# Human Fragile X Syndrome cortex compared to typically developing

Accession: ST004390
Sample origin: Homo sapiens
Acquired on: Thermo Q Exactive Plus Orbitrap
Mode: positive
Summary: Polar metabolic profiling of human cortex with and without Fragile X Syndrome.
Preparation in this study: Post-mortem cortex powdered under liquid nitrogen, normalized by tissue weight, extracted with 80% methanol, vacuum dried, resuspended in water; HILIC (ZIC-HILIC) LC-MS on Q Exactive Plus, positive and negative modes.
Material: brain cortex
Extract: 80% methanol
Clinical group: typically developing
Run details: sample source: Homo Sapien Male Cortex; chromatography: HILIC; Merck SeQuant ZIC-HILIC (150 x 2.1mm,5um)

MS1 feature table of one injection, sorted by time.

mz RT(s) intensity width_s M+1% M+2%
277.180 70 3.8e4 53 - -
173.081 70 3.4e4 45 - -
173.156 70 2.8e4 15 - -
121.101 70 2.6e4 9 - -
117.066 70 2.3e4 10 - -
284.331 70 2.2e4 10 - -
103.956 72 5.4e5 7 - -
105.954 72 2.7e5 6 - -
182.009 72 3.6e4 67 - -
181.060 72 3.2e4 26 - -
133.105 72 2.8e4 12 - -
161.111 72 2.7e4 13 - -
92.058 72 2.6e4 19 - -
101.071 72 2.4e4 15 - -
145.986 73 2.5e5 6 - -
224.914 73 2.3e5 9 - -
226.913 73 2.0e5 7 - -
130.164 73 5.7e4 26 - -
136.048 73 4.0e4 13 - -
196.133 73 2.8e4 38 - -
200.128 75 3.6e4 7 - -
342.202 75 2.4e4 12 - -
222.112 76 4.3e4 66 - -
118.083 76 4.2e4 15 - -
118.069 76 3.5e4 18 - -
117.074 76 3.0e4 20 - -
176.093 77 3.5e4 42 - -
121.065 77 2.7e4 12 - -
264.196 77 2.0e4 6 - -
114.070 79 3.8e4 15 - -
107.086 79 3.3e4 22 - -
209.190 79 3.2e4 19 - -
163.054 79 2.9e4 12 - -
152.082 80 4.1e4 16 - -
222.149 82 3.3e4 20 - -
137.025 82 3.2e4 44 - -
123.117 83 3.8e4 48 - -
212.091 85 2.0e5 19 - -
887.563 85 1.2e5 9 54 -
812.542 85 1.0e5 10 57 -
214.099 85 9.6e4 44 - -
215.094 85 5.7e4 19 - -
708.512 85 5.1e4 6 - -
627.535 86 6.1e5 10 40 12
836.543 86 5.7e5 10 53 24
371.101 86 4.4e5 12 30 20
663.453 86 4.4e5 13 43 -
530.348 86 4.3e5 10 33 -
223.064 86 3.0e5 16 - -
577.519 86 2.8e5 9 30 -
788.543 86 2.7e5 10 57 -
810.681 86 2.6e5 15 60 -
628.194 86 2.1e5 12 55 45
614.441 86 2.0e5 9 40 -
554.176 86 1.9e5 9 55 -
904.590 86 1.8e5 9 55 -
702.213 86 1.7e5 12 - -
355.070 86 1.7e5 12 21 -
297.082 86 1.6e5 15 - -
599.503 86 1.6e5 9 34 -
558.379 86 1.6e5 9 - -
475.297 86 1.6e5 9 - -
890.638 86 1.5e5 6 51 -
605.550 86 1.5e5 10 37 -
337.201 86 1.5e5 12 - -
776.232 86 1.4e5 13 64 54
703.214 86 1.3e5 12 - -
445.120 86 1.3e5 10 34 -
149.045 86 1.3e5 10 - -
492.324 86 1.2e5 7 - -
219.174 86 1.2e5 39 - -
212.087 86 1.2e5 12 - -
808.665 86 1.2e5 10 57 -
840.574 86 1.1e5 9 52 -
704.212 86 1.0e5 9 - -
792.671 86 1.0e5 9 42 -
463.130 86 9.4e4 7 - -
762.528 86 9.2e4 9 - -
281.051 86 8.9e4 13 - -
625.519 86 8.7e4 7 - -
851.251 86 8.6e4 10 65 -
583.386 86 8.3e4 7 57 -
572.357 86 7.8e4 12 - -
551.503 86 6.6e4 6 - -
528.313 86 5.9e4 6 - -
824.696 86 5.7e4 10 - -
924.268 86 5.5e4 12 - -
648.629 86 5.3e4 10 - -
389.112 86 5.2e4 7 - -
876.559 86 4.9e4 7 - -
248.059 86 4.7e4 7 - -
353.196 88 2.8e5 22 21 -
338.341 88 2.7e5 20 24 -
372.293 88 1.8e5 19 19 -
826.676 88 1.3e5 13 49 -
828.691 88 1.2e5 12 51 -
501.285 88 1.0e5 16 - -
850.250 88 9.5e4 12 - -
499.269 88 9.3e4 15 - -
518.311 88 8.9e4 13 - -
